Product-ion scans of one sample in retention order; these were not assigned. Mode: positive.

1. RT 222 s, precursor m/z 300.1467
mass/charge & rel_int % \\
81.0428 & 13 \\
100.1103 & 37 \\
101.0889 & 15 \\
112.0430 & 4 \\
187.0041 & 5 \\
204.0697 & 14 \\
206.0938 & 11 \\
238.2180 & 48 \\
239.2342 & 12 \\
241.2571 & 6 \\
243.3066 & 7 \\
254.2169 & 38 \\
264.2534 & 5 \\
267.0630 & 11 \\
268.3178 & 92 \\
281.1257 & 26 \\
282.2862 & 71 \\
283.2790 & 100 \\

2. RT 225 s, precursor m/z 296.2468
mass/charge & rel_int % \\
141.1832 & 8 \\
156.0788 & 3 \\
166.0750 & 4 \\
169.0673 & 5 \\
177.1931 & 7 \\
196.1498 & 4 \\
203.1871 & 7 \\
223.2784 & 3 \\
233.2576 & 5 \\
236.2620 & 4 \\
237.1786 & 4 \\
239.9274 & 7 \\
243.2656 & 5 \\
260.2334 & 9 \\
261.2571 & 10 \\
277.1756 & 5 \\
278.2621 & 28 \\
279.2391 & 100 \\

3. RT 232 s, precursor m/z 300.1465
mass/charge & rel_int % \\
105.9954 & 4 \\
134.8942 & 2 \\
198.0256 & 8 \\
214.9290 & 5 \\
223.1736 & 5 \\
226.2368 & 4 \\
237.2533 & 14 \\
238.1646 & 24 \\
239.2843 & 6 \\
240.1028 & 7 \\
241.0511 & 8 \\
244.2465 & 8 \\
254.2518 & 18 \\
255.2897 & 29 \\
264.2235 & 12 \\
282.0497 & 91 \\
283.2289 & 100 \\
283.9387 & 4 \\

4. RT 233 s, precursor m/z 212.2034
mass/charge & rel_int % \\
58.1885 & 5 \\
72.0760 & 100 \\
86.2158 & 73 \\
127.2634 & 5 \\
136.1464 & 55 \\
140.2210 & 7 \\
152.2981 & 36 \\
153.2660 & 15 \\
156.3145 & 2 \\
167.4675 & 3 \\
178.3756 & 3 \\
184.3264 & 3 \\
194.4500 & 23 \\
195.2382 & 24 \\

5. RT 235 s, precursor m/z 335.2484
mass/charge & rel_int % \\
238.2179 & 75 \\
274.1948 & 100 \\
299.2720 & 3 \\
335.2480 & 24 \\

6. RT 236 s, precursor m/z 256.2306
mass/charge & rel_int % \\
99.8852 & 1 \\
118.0850 & 1 \\
118.9891 & 1 \\
124.9965 & 1 \\
125.1036 & 1 \\
143.1432 & 1 \\
204.7929 & 1 \\
238.2183 & 15 \\
256.2286 & 100 \\

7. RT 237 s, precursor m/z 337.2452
mass/charge & rel_int % \\
238.2179 & 38 \\
276.1918 & 100 \\
299.2715 & 5 \\
324.0189 & 2 \\
337.2450 & 47 \\

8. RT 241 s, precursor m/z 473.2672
mass/charge & rel_int % \\
209.0156 & 10 \\
273.1647 & 14 \\
301.1618 & 18 \\
311.1739 & 10 \\
341.1975 & 10 \\
354.8282 & 14 \\
357.1855 & 37 \\
387.9161 & 13 \\
388.8963 & 9 \\
391.0856 & 100 \\
409.1414 & 17 \\
413.2329 & 26 \\
415.1484 & 36 \\
429.7565 & 10 \\
450.1345 & 13 \\
455.3978 & 68 \\
456.2882 & 36 \\
463.3985 & 8 \\

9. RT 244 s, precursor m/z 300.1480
mass/charge & rel_int % \\
130.0640 & 13 \\
136.0118 & 10 \\
185.0858 & 14 \\
194.1851 & 18 \\
206.9962 & 8 \\
225.2417 & 17 \\
227.2579 & 8 \\
236.0846 & 14 \\
239.1162 & 100 \\
241.1352 & 12 \\
254.2830 & 10 \\
262.3233 & 13 \\
265.3039 & 12 \\
268.2742 & 29 \\
269.3257 & 22 \\
273.3140 & 11 \\
281.3208 & 89 \\
283.1660 & 87 \\

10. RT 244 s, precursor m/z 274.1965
mass/charge & rel_int % \\
128.9541 & 18 \\
143.0229 & 8 \\
171.9071 & 10 \\
176.1937 & 8 \\
180.8610 & 9 \\
186.2153 & 9 \\
191.8762 & 9 \\
238.2176 & 100 \\
258.0180 & 8 \\
274.1945 & 57 \\

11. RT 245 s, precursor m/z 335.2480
mass/charge & rel_int % \\
238.2180 & 100 \\
274.1949 & 85 \\
299.2712 & 8 \\
335.2478 & 22 \\

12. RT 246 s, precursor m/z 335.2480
mass/charge & rel_int % \\
238.2300 & 13 \\
274.2139 & 100 \\
299.2649 & 26 \\

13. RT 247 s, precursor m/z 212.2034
mass/charge & rel_int % \\
86.0555 & 98 \\
108.0817 & 9 \\
126.0905 & 29 \\
136.1721 & 26 \\
138.1183 & 41 \\
154.1779 & 14 \\
178.1576 & 8 \\
180.0260 & 3 \\
194.1835 & 21 \\
195.2387 & 100 \\

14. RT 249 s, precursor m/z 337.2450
mass/charge & rel_int % \\
123.1171 & 2 \\
148.8579 & 2 \\
165.0936 & 2 \\
238.2180 & 65 \\
276.1918 & 100 \\
276.8716 & 2 \\
299.2693 & 8 \\
329.8795 & 2 \\
337.2451 & 51 \\

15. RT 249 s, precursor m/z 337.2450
mass/charge & rel_int % \\
238.2582 & 12 \\
276.2344 & 100 \\
277.0936 & 2 \\
299.2762 & 30 \\
319.3451 & 6 \\

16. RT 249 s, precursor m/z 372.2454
mass/charge & rel_int % \\
116.8406 & 1 \\
152.1633 & 2 \\
196.7969 & 2 \\
224.9951 & 2 \\
312.3284 & 2 \\
315.6829 & 1 \\
324.0246 & 2 \\
372.2455 & 100 \\

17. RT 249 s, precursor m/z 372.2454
mass/charge & rel_int % \\
129.0626 & 13 \\
147.1919 & 14 \\
148.1277 & 9 \\
186.1343 & 11 \\
226.1453 & 5 \\
229.2925 & 4 \\
241.1877 & 10 \\
260.2453 & 21 \\
270.2661 & 4 \\
290.1500 & 13 \\
299.3723 & 13 \\
310.3156 & 15 \\
311.3116 & 19 \\
312.2290 & 10 \\
337.2327 & 7 \\
340.3868 & 9 \\
354.3212 & 100 \\
355.2823 & 8 \\

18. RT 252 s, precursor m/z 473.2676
mass/charge & rel_int % \\
221.1594 & 11 \\
286.9012 & 11 \\
289.1194 & 22 \\
299.9610 & 22 \\
316.1680 & 20 \\
321.1567 & 21 \\
331.0446 & 13 \\
353.3422 & 29 \\
357.4436 & 11 \\
372.8351 & 17 \\
391.1327 & 52 \\
394.0959 & 20 \\
396.9241 & 19 \\
404.9914 & 10 \\
412.7157 & 10 \\
415.1158 & 100 \\
437.4011 & 16 \\
455.1300 & 16 \\

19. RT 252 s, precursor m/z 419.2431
mass/charge & rel_int % \\
97.0394 & 28 \\
113.1530 & 28 \\
149.0555 & 31 \\
179.0680 & 38 \\
265.2655 & 100 \\
273.1766 & 31 \\
275.1594 & 32 \\
277.3220 & 23 \\
293.1320 & 26 \\
303.1638 & 31 \\
336.7373 & 40 \\
350.9321 & 28 \\
360.8660 & 29 \\
372.2583 & 27 \\
383.3345 & 26 \\
387.0953 & 29 \\
401.0514 & 26 \\
410.6627 & 32 \\

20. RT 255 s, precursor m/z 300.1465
mass/charge & rel_int % \\
93.9554 & 2 \\
153.1867 & 1 \\
227.1106 & 1 \\
239.2218 & 2 \\
268.2659 & 2 \\
282.2461 & 2 \\
291.8538 & 1 \\
300.1462 & 100 \\

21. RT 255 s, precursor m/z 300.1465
mass/charge & rel_int % \\
90.1131 & 7 \\
110.9864 & 9 \\
123.0697 & 9 \\
154.1644 & 5 \\
176.2084 & 7 \\
181.1392 & 9 \\
212.9779 & 5 \\
238.2808 & 64 \\
239.1068 & 13 \\
240.2947 & 5 \\
243.2876 & 10 \\
255.2261 & 5 \\
264.1399 & 7 \\
268.2509 & 25 \\
269.2983 & 17 \\
282.3242 & 100 \\
283.2458 & 53 \\
284.1799 & 6 \\

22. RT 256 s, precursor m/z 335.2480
mass/charge & rel_int % \\
238.2179 & 96 \\
274.1736 & 2 \\
274.1948 & 100 \\
299.2710 & 10 \\
335.2477 & 26 \\

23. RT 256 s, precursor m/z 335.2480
mass/charge & rel_int % \\
238.2137 & 11 \\
274.1406 & 100 \\
299.2004 & 31 \\

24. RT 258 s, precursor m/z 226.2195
mass/charge & rel_int % \\
69.9909 & 5 \\
109.9861 & 9 \\
111.0423 & 56 \\
150.1686 & 43 \\
154.1996 & 14 \\
164.0335 & 15 \\
183.1871 & 16 \\
184.1593 & 56 \\
185.0155 & 19 \\
191.2432 & 50 \\
208.1110 & 100 \\

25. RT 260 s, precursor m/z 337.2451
mass/charge & rel_int % \\
238.2181 & 45 \\
276.1917 & 100 \\
299.2716 & 10 \\
337.2453 & 44 \\

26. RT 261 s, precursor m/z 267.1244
mass/charge & rel_int % \\
70.0667 & 11 \\
70.9773 & 5 \\
83.0491 & 20 \\
98.0810 & 7 \\
101.0657 & 15 \\
107.0820 & 10 \\
129.1217 & 7 \\
146.1178 & 9 \\
154.9221 & 9 \\
165.1670 & 5 \\
169.0116 & 9 \\
191.1936 & 9 \\
201.1747 & 7 \\
209.2115 & 24 \\
211.1436 & 18 \\
225.1794 & 15 \\
249.1681 & 100 \\
250.1593 & 5 \\

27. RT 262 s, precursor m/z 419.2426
mass/charge & rel_int % \\
127.1545 & 100 \\
149.1287 & 32 \\
187.1023 & 16 \\
265.2822 & 52 \\
269.3194 & 12 \\
275.1769 & 77 \\
293.2168 & 52 \\
335.2223 & 23 \\
336.9500 & 11 \\
358.8785 & 20 \\
359.8040 & 10 \\
361.2584 & 31 \\
375.2952 & 13 \\
382.4110 & 12 \\
383.1943 & 39 \\
392.3204 & 33 \\
401.3415 & 56 \\
402.2622 & 51 \\

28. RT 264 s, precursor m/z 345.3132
mass/charge & rel_int % \\
119.0195 & 14 \\
226.1897 & 4 \\
284.2665 & 100 \\
327.3019 & 37 \\
328.2514 & 2 \\

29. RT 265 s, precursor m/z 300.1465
mass/charge & rel_int % \\
115.8576 & 1 \\
136.1603 & 1 \\
137.9284 & 1 \\
141.0283 & 1 \\
209.8918 & 1 \\
216.0749 & 1 \\
239.2204 & 2 \\
246.9211 & 1 \\
249.1694 & 1 \\
268.2644 & 2 \\
300.1464 & 100 \\

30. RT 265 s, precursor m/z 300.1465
mass/charge & rel_int % \\
145.0429 & 4 \\
156.1842 & 4 \\
171.1503 & 4 \\
198.2072 & 4 \\
238.2262 & 76 \\
239.2445 & 54 \\
241.2030 & 19 \\
244.1078 & 5 \\
252.2651 & 13 \\
253.1825 & 5 \\
255.2017 & 10 \\
264.0461 & 8 \\
265.3333 & 8 \\
267.2618 & 12 \\
268.3176 & 65 \\
269.3389 & 11 \\
282.2772 & 100 \\
283.2388 & 52 \\

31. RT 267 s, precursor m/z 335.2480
mass/charge & rel_int % \\
238.2178 & 44 \\
274.1948 & 100 \\
299.2704 & 6 \\
335.2481 & 18 \\

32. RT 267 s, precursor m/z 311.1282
mass/charge & rel_int % \\
120.9923 & 3 \\
128.8964 & 4 \\
128.9541 & 3 \\
142.9394 & 92 \\
160.8722 & 3 \\
163.8201 & 3 \\
221.0621 & 3 \\
247.9370 & 3 \\
297.2306 & 3 \\
307.8248 & 3 \\
311.1279 & 100 \\

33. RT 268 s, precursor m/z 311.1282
mass/charge & rel_int % \\
127.1689 & 33 \\
142.9513 & 92 \\
146.9432 & 18 \\
149.0873 & 17 \\
177.1159 & 14 \\
178.1845 & 6 \\
191.1651 & 11 \\
210.1195 & 10 \\
212.1227 & 7 \\
213.1107 & 14 \\
219.2716 & 21 \\
223.2614 & 20 \\
237.2984 & 65 \\
275.2970 & 35 \\
277.1386 & 7 \\
279.2043 & 14 \\
293.2612 & 100 \\
293.8613 & 22 \\

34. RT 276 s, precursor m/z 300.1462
mass/charge & rel_int % \\
102.0924 & 3 \\
117.8960 & 1 \\
127.8920 & 1 \\
201.7746 & 1 \\
239.2496 & 39 \\
250.8300 & 1 \\
251.1336 & 1 \\
268.2653 & 2 \\
282.1377 & 1 \\
282.2820 & 1 \\
300.1462 & 100 \\

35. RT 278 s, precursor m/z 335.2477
mass/charge & rel_int % \\
238.2178 & 20 \\
274.1948 & 100 \\
299.2712 & 5 \\
335.2483 & 14 \\

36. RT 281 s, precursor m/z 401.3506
mass/charge & rel_int % \\
122.0536 & 6 \\
211.0877 & 10 \\
212.9867 & 7 \\
215.1637 & 9 \\
218.9484 & 29 \\
238.1022 & 10 \\
249.1403 & 7 \\
278.1635 & 21 \\
289.2889 & 10 \\
293.0581 & 9 \\
303.2741 & 15 \\
327.3338 & 7 \\
341.9377 & 15 \\
343.2583 & 100 \\
344.0506 & 18 \\
363.3128 & 6 \\
365.3884 & 19 \\
383.1087 & 55 \\

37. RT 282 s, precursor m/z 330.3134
mass/charge & rel_int % \\
119.0136 & 6 \\
213.1864 & 2 \\
226.0023 & 2 \\
227.2818 & 6 \\
238.2519 & 11 \\
241.2543 & 5 \\
248.2346 & 5 \\
253.0320 & 7 \\
254.0956 & 6 \\
256.3240 & 3 \\
268.3196 & 5 \\
269.2918 & 32 \\
270.1619 & 3 \\
272.3281 & 100 \\
284.2765 & 10 \\
298.2037 & 3 \\
312.2819 & 17 \\
313.2737 & 4 \\

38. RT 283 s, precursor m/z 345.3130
mass/charge & rel_int % \\
102.0448 & 11 \\
119.0537 & 52 \\
146.9886 & 2 \\
240.1698 & 5 \\
241.2918 & 6 \\
242.2127 & 5 \\
284.2330 & 33 \\
327.2810 & 100 \\

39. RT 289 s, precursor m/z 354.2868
mass/charge & rel_int % \\
103.0465 & 100 \\
175.0740 & 44 \\
309.3858 & 3 \\
337.3593 & 11 \\

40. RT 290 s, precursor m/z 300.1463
mass/charge & rel_int % \\
90.0551 & 2 \\
100.0765 & 1 \\
110.0558 & 1 \\
165.8730 & 1 \\
182.1599 & 1 \\
187.0208 & 1 \\
239.2481 & 2 \\
268.2663 & 2 \\
282.2439 & 2 \\
300.1463 & 100 \\

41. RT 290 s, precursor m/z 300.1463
mass/charge & rel_int % \\
80.9957 & 12 \\
85.1134 & 8 \\
86.0795 & 5 \\
100.1109 & 8 \\
101.1372 & 9 \\
106.0524 & 6 \\
127.0473 & 2 \\
137.1686 & 10 \\
181.2150 & 6 \\
199.1162 & 2 \\
228.0869 & 6 \\
238.2832 & 73 \\
239.2896 & 47 \\
240.0209 & 3 \\
273.1440 & 4 \\
281.3100 & 11 \\
282.2263 & 100 \\
283.1985 & 49 \\

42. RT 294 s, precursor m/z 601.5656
mass/charge & rel_int % \\
240.2477 & 17 \\
286.7849 & 15 \\
301.2722 & 100 \\
309.7188 & 9 \\
310.8325 & 10 \\
370.9780 & 9 \\
425.4740 & 13 \\
483.2242 & 8 \\
517.2280 & 23 \\
519.0204 & 17 \\
520.1064 & 15 \\
540.8609 & 14 \\
541.5342 & 13 \\
543.3705 & 11 \\
567.2842 & 12 \\
582.7946 & 12 \\
583.4850 & 15 \\
584.4370 & 19 \\

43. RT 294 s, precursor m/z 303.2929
mass/charge & rel_int % \\
220.9726 & 4 \\
240.2337 & 13 \\
241.2371 & 28 \\
242.2401 & 100 \\
303.2924 & 44 \\

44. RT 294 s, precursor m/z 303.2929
mass/charge & rel_int % \\
240.2531 & 17 \\
241.2299 & 44 \\
242.2443 & 100 \\

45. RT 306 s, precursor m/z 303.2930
mass/charge & rel_int % \\
240.2331 & 14 \\
241.2369 & 29 \\
242.2399 & 100 \\
303.2915 & 18 \\

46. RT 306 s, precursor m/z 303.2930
mass/charge & rel_int % \\
240.2855 & 22 \\
241.2512 & 100 \\
242.2632 & 79 \\

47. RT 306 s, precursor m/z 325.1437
mass/charge & rel_int % \\
123.1028 & 2 \\
139.1193 & 3 \\
142.9324 & 25 \\
209.0393 & 4 \\
262.2333 & 13 \\
263.3038 & 100 \\
265.1884 & 7 \\
279.2485 & 8 \\
297.1668 & 3 \\
307.1823 & 22 \\

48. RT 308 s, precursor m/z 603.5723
mass/charge & rel_int % \\
176.1798 & 23 \\
247.2558 & 48 \\
256.1429 & 24 \\
265.2527 & 93 \\
299.8318 & 26 \\
301.2574 & 46 \\
302.2320 & 100 \\
303.2163 & 28 \\
321.3083 & 28 \\
353.7431 & 27 \\
360.8488 & 38 \\
465.3396 & 30 \\
484.0664 & 27 \\
486.5882 & 22 \\
532.5228 & 22 \\
546.4256 & 31 \\
586.3526 & 66 \\
594.9090 & 37 \\

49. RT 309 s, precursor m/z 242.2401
mass/charge & rel_int % \\
57.9840 & 5 \\
109.9497 & 3 \\
125.1331 & 7 \\
186.1600 & 7 \\
198.0117 & 4 \\
206.1659 & 24 \\
207.2046 & 56 \\
210.0742 & 5 \\
212.2021 & 8 \\
213.2543 & 19 \\
224.1730 & 100 \\
225.2813 & 56 \\

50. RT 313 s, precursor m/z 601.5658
mass/charge & rel_int % \\
301.2878 & 100 \\
305.2789 & 5 \\
307.3140 & 6 \\
341.8247 & 6 \\
369.3748 & 5 \\
459.2360 & 4 \\
503.5009 & 8 \\
519.3456 & 12 \\
533.0689 & 9 \\
536.9955 & 4 \\
540.5037 & 5 \\
541.2394 & 18 \\
542.5179 & 4 \\
543.2591 & 26 \\
566.6703 & 9 \\
567.4445 & 6 \\
583.5176 & 12 \\
584.5013 & 24 \\

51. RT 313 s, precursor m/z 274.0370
mass/charge & rel_int % \\
107.0497 & 16 \\
167.9946 & 100 \\

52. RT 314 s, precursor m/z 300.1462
mass/charge & rel_int % \\
90.0555 & 7 \\
111.8812 & 1 \\
206.1584 & 1 \\
211.2065 & 1 \\
259.8733 & 1 \\
282.2448 & 5 \\
300.1462 & 100 \\

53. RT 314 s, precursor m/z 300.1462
mass/charge & rel_int % \\
125.0830 & 3 \\
171.1402 & 3 \\
225.0010 & 3 \\
268.2975 & 12 \\
282.3140 & 100 \\

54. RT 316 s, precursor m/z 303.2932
mass/charge & rel_int % \\
220.9715 & 7 \\
240.2337 & 14 \\
241.2370 & 31 \\
242.2400 & 100 \\
303.2914 & 40 \\

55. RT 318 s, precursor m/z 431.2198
mass/charge & rel_int % \\
209.0743 & 32 \\
223.2699 & 12 \\
240.2188 & 14 \\
271.2001 & 12 \\
274.0302 & 12 \\
283.1875 & 13 \\
297.1906 & 11 \\
301.3346 & 11 \\
318.9444 & 13 \\
321.0602 & 71 \\
343.0329 & 17 \\
349.0074 & 31 \\
363.2871 & 13 \\
371.1724 & 29 \\
373.3240 & 100 \\
390.3018 & 41 \\
413.3245 & 57 \\
414.4259 & 48 \\

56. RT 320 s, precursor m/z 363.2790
mass/charge & rel_int % \\
266.2494 & 100 \\
302.2262 & 98 \\
327.3028 & 2 \\
363.2798 & 23 \\

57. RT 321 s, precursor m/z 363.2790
mass/charge & rel_int % \\
247.2236 & 3 \\
266.2492 & 14 \\
302.2302 & 100 \\
327.2938 & 12 \\

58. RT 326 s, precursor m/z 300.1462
mass/charge & rel_int % \\
129.8644 & 1 \\
132.9067 & 1 \\
161.0469 & 1 \\
169.0063 & 1 \\
240.2355 & 1 \\
241.2389 & 3 \\
268.2679 & 1 \\
300.1464 & 100 \\

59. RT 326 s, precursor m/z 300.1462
mass/charge & rel_int % \\
220.1788 & 5 \\
240.2802 & 100 \\
241.2246 & 36 \\
242.1598 & 10 \\
258.1183 & 2 \\
259.1683 & 3 \\
281.3384 & 4 \\
282.3437 & 34 \\
283.2884 & 43 \\

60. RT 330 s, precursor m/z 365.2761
mass/charge & rel_int % \\
266.2493 & 100 \\
268.2555 & 6 \\
304.2230 & 47 \\
327.3026 & 7 \\
365.2776 & 14 \\

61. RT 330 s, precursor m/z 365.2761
mass/charge & rel_int % \\
266.2527 & 28 \\
304.1550 & 100 \\
327.2760 & 40 \\
329.3502 & 3 \\
347.3758 & 4 \\

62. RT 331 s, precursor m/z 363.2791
mass/charge & rel_int % \\
266.2493 & 100 \\
302.2261 & 44 \\
327.3026 & 7 \\
363.2788 & 15 \\

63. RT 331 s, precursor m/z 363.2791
mass/charge & rel_int % \\
266.2580 & 28 \\
302.2229 & 100 \\
327.3024 & 39 \\

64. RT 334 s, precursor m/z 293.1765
mass/charge & rel_int % \\
153.1606 & 3 \\
211.2462 & 3 \\
219.1632 & 11 \\
229.0846 & 3 \\
233.0526 & 5 \\
237.0932 & 100 \\
247.2130 & 7 \\
275.1358 & 29 \\
276.1353 & 2 \\

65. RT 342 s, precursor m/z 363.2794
mass/charge & rel_int % \\
266.2494 & 100 \\
302.2263 & 57 \\
327.3020 & 8 \\
363.2791 & 15 \\

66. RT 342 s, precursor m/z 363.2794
mass/charge & rel_int % \\
266.2818 & 13 \\
302.2461 & 100 \\
327.3954 & 33 \\

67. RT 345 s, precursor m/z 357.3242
mass/charge & rel_int % \\
95.1095 & 39 \\
103.0378 & 40 \\
114.1118 & 38 \\
116.0507 & 41 \\
117.8883 & 49 \\
135.8840 & 39 \\
142.0146 & 42 \\
162.9983 & 42 \\
197.9558 & 44 \\
199.8775 & 41 \\
200.9941 & 49 \\
240.2300 & 100 \\
258.7456 & 52 \\
268.2762 & 53 \\
310.6995 & 46 \\
324.0261 & 75 \\

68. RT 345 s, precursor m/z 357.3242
mass/charge & rel_int % \\
95.0626 & 2 \\
132.9717 & 3 \\
137.0502 & 3 \\
151.1552 & 7 \\
227.2224 & 3 \\
240.2728 & 5 \\
241.2867 & 3 \\
245.2149 & 8 \\
247.1995 & 5 \\
256.2699 & 4 \\
265.1987 & 100 \\
267.0494 & 3 \\
283.2215 & 60 \\
296.3233 & 5 \\
314.8053 & 2 \\
339.2042 & 73 \\
340.2489 & 10 \\
341.4042 & 3 \\

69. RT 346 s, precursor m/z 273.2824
mass/charge & rel_int % \\
240.2874 & 7 \\
241.2894 & 85 \\
242.2648 & 100 \\
255.3026 & 22 \\
256.2927 & 28 \\

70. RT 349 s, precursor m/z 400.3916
mass/charge & rel_int % \\
178.8429 & 7 \\
181.1878 & 17 \\
199.1797 & 7 \\
241.1246 & 8 \\
256.1133 & 35 \\
281.3539 & 12 \\
294.1696 & 15 \\
299.1924 & 78 \\
300.2405 & 100 \\
313.1400 & 8 \\
319.1854 & 8 \\
338.2767 & 20 \\
339.3519 & 45 \\
340.2897 & 51 \\
356.2255 & 10 \\
382.3549 & 18 \\
383.2922 & 51 \\
391.7834 & 16 \\

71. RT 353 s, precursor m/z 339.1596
mass/charge & rel_int % \\
107.9780 & 4 \\
109.0319 & 5 \\
114.0799 & 6 \\
121.1382 & 5 \\
135.1351 & 6 \\
142.9530 & 100 \\
155.1227 & 4 \\
247.2768 & 29 \\
249.2609 & 4 \\
268.1886 & 12 \\
281.2205 & 9 \\
297.2416 & 5 \\
304.3709 & 14 \\
305.2624 & 9 \\
307.2875 & 5 \\
320.3748 & 4 \\
321.3248 & 90 \\
322.2675 & 18 \\

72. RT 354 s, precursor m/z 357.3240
mass/charge & rel_int % \\
79.0844 & 2 \\
143.1321 & 4 \\
144.9632 & 4 \\
170.8384 & 3 \\
189.1450 & 4 \\
199.2493 & 3 \\
247.1641 & 14 \\
261.2629 & 2 \\
265.3304 & 99 \\
273.0875 & 3 \\
281.2064 & 2 \\
283.2176 & 31 \\
299.3403 & 89 \\
311.3016 & 7 \\
313.7903 & 3 \\
338.4193 & 6 \\
339.2978 & 100 \\
340.3678 & 13 \\

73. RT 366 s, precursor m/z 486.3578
mass/charge & rel_int % \\
292.1606 & 2 \\
329.2539 & 3 \\
359.3161 & 7 \\
360.2237 & 6 \\
399.2369 & 54 \\
404.8289 & 3 \\
428.7265 & 4 \\
469.3549 & 100 \\

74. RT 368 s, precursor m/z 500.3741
mass/charge & rel_int % \\
102.1283 & 100 \\
113.1100 & 5 \\
115.9180 & 5 \\
126.0345 & 5 \\
133.0879 & 5 \\
191.7867 & 6 \\
197.2087 & 5 \\
240.8502 & 5 \\
242.9829 & 4 \\
260.9936 & 5 \\
324.0186 & 6 \\
325.9464 & 5 \\
355.3034 & 5 \\
476.1073 & 6 \\
477.9384 & 5 \\

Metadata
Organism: Homo sapiens
Instrument: LTQ Orbitrap Velos
Study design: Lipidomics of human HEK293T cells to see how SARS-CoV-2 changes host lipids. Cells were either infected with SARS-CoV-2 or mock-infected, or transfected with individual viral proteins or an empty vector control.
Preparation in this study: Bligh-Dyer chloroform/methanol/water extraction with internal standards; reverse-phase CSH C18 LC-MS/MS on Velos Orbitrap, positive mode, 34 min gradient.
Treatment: viral protein NSP1 plasmid
Material: cells
Time: 48 h
Strain: HEK293T
Project: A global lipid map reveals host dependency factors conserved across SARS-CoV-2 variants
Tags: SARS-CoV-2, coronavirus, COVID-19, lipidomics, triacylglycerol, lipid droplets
